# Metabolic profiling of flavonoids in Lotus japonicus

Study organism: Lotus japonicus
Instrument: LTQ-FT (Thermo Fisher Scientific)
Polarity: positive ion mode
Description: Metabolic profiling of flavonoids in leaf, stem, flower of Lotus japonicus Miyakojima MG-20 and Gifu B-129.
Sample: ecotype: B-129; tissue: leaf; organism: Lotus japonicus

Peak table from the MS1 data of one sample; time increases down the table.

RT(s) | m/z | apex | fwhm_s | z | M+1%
25 | 294.2638 | 3.4e4 | 19 | 1 | 23
44 | 249.2060 | 1.9e5 | 97 | - | -
44 | 294.2638 | 3.3e4 | 34 | - | -
56 | 266.2325 | 1.1e5 | 46 | - | -
75 | 294.2639 | 3.2e4 | 31 | - | -
114 | 266.2325 | 9.6e4 | 39 | 1 | 14
129 | 271.1880 | 3.5e4 | 36 | - | -
157 | 266.2325 | 9.3e4 | 47 | - | -
173 | 249.2060 | 1.1e5 | 87 | - | -
181 | 266.2325 | 8.1e4 | 24 | 1 | 14
189 | 810.4152 | 1.0e5 | 129 | 2 | 79
221 | 266.2326 | 7.3e4 | 34 | - | -
236 | 1119.7262 | 3.6e4 | 98 | 1 | 34
244 | 266.2326 | 6.4e4 | 30 | - | -
248 | 1103.7035 | 3.2e4 | 94 | 1 | 33
252 | 378.0353 | 4.3e4 | 116 | 1 | 17
270 | 1118.7225 | 5.2e4 | 98 | - | -
274 | 1123.6779 | 3.0e5 | 94 | 1 | 71
274 | 1101.6966 | 1.4e5 | 93 | 1 | 66
274 | 1123.6368 | 4.4e4 | 82 | 1 | 64
274 | 376.0383 | 4.1e4 | 105 | - | -
274 | 561.8398 | 3.3e4 | 89 | 2 | 68
283 | 609.2811 | 1.3e5 | 147 | 1 | 37
291 | 570.8274 | 4.0e4 | 45 | - | -
299 | 280.9930 | 5.9e4 | 18 | - | -
299 | 296.9706 | 4.1e4 | 30 | - | -
299 | 299.9634 | 3.3e4 | 19 | - | -
317 | 315.9413 | 3.9e4 | 34 | - | -
321 | 570.3255 | 7.5e4 | 22 | - | -
321 | 333.1587 | 6.2e4 | 49 | - | -
321 | 280.9932 | 4.0e4 | 14 | - | -
321 | 213.0183 | 3.5e4 | 49 | - | -
324 | 299.9638 | 6.1e4 | 22 | - | -
331 | 1123.6803 | 1.2e5 | 14 | - | -
349 | 245.1150 | 3.2e4 | 25 | - | -
353 | 1139.6536 | 5.0e5 | 24 | 1 | 63
353 | 1139.6094 | 6.7e4 | 29 | 1 | 61
353 | 569.8274 | 5.2e4 | 20 | - | -
357 | 609.2812 | 1.3e5 | 17 | - | -
357 | 378.0354 | 5.6e4 | 17 | - | -
357 | 376.0384 | 5.3e4 | 24 | - | -
379 | 249.2060 | 6.7e4 | 16 | 1 | 14
387 | 1189.4371 | 5.4e4 | 20 | - | -
398 | 360.1503 | 5.7e5 | 14 | 1 | 12
398 | 381.0796 | 5.4e5 | 18 | - | -
398 | 522.2034 | 2.1e5 | 11 | - | -
398 | 543.1327 | 2.0e5 | 14 | - | -
398 | 365.1057 | 1.5e5 | 14 | - | -
398 | 383.0776 | 3.5e4 | 14 | - | -
405 | 746.3293 | 9.0e4 | 18 | 1 | 42
409 | 381.0728 | 3.1e4 | 25 | - | -
412 | 263.0164 | 7.5e4 | 22 | - | -
420 | 1141.6591 | 1.1e5 | 245 | 1 | 36
420 | 249.2060 | 6.4e4 | 75 | - | -
427 | 255.0975 | 5.6e5 | 22 | - | -
427 | 337.0894 | 3.8e4 | 11 | - | -
434 | 1140.6564 | 2.9e5 | 245 | - | -
434 | 376.0382 | 9.8e4 | 71 | - | -
434 | 569.8273 | 4.5e4 | 245 | 2 | 67
438 | 561.8401 | 3.5e4 | 276 | 1 | 27
438 | 287.1618 | 3.2e4 | 23 | - | -
450 | 609.2685 | 3.2e4 | 145 | 1 | 33
454 | 376.0383 | 1.1e5 | 86 | 1 | 20
454 | 1125.6855 | 7.8e4 | 276 | - | -
454 | 380.0324 | 3.5e4 | 97 | - | -
465 | 1119.7267 | 5.3e4 | 280 | 1 | 38
469 | 266.2326 | 3.5e4 | 94 | 1 | 24
473 | 816.9857 | 5.4e4 | 70 | 1 | 39
473 | 814.9886 | 5.4e4 | 66 | - | -
477 | 1146.7550 | 5.3e4 | 122 | - | -
488 | 1147.7584 | 3.6e4 | 86 | 1 | 37
516 | 266.2326 | 3.3e4 | 36 | - | -
528 | 249.2060 | 6.0e4 | 68 | - | -
528 | 266.2326 | 3.6e4 | 85 | - | -
573 | 811.4187 | 3.9e4 | 281 | - | -
581 | 249.2059 | 5.2e4 | 24 | - | -
597 | 249.2060 | 5.4e4 | 49 | 1 | 13
626 | 266.2325 | 3.3e4 | 41 | - | -
638 | 1139.6531 | 4.4e5 | 245 | - | -
646 | 249.2060 | 4.8e4 | 29 | 1 | 21
653 | 1101.6960 | 2.5e5 | 37 | 1 | 70
653 | 308.0213 | 1.3e5 | 21 | - | -
653 | 407.0308 | 6.9e4 | 29 | - | -
656 | 615.0354 | 3.2e5 | 21 | 1 | 19
656 | 404.0349 | 1.3e5 | 18 | 2 | 25
656 | 599.0578 | 6.9e4 | 18 | 1 | 17
656 | 230.9902 | 4.2e4 | 15 | - | -
656 | 519.0219 | 3.5e4 | 21 | - | -
659 | 376.0383 | 8.2e4 | 309 | - | -
659 | 551.3519 | 3.3e4 | 204 | 2 | 46
659 | 615.0229 | 3.2e4 | 21 | - | -
664 | 423.0083 | 3.4e4 | 31 | - | -
681 | 249.2060 | 4.6e4 | 27 | 1 | 15
681 | 1140.6132 | 3.3e4 | 22 | - | -
690 | 266.2326 | 3.3e4 | 58 | - | -
698 | 615.0355 | 2.3e5 | 15 | 1 | 21
698 | 308.0213 | 8.7e4 | 15 | - | -
698 | 423.0085 | 5.3e4 | 18 | - | -
698 | 407.0308 | 4.8e4 | 15 | - | -
698 | 845.0088 | 3.4e4 | 15 | - | -
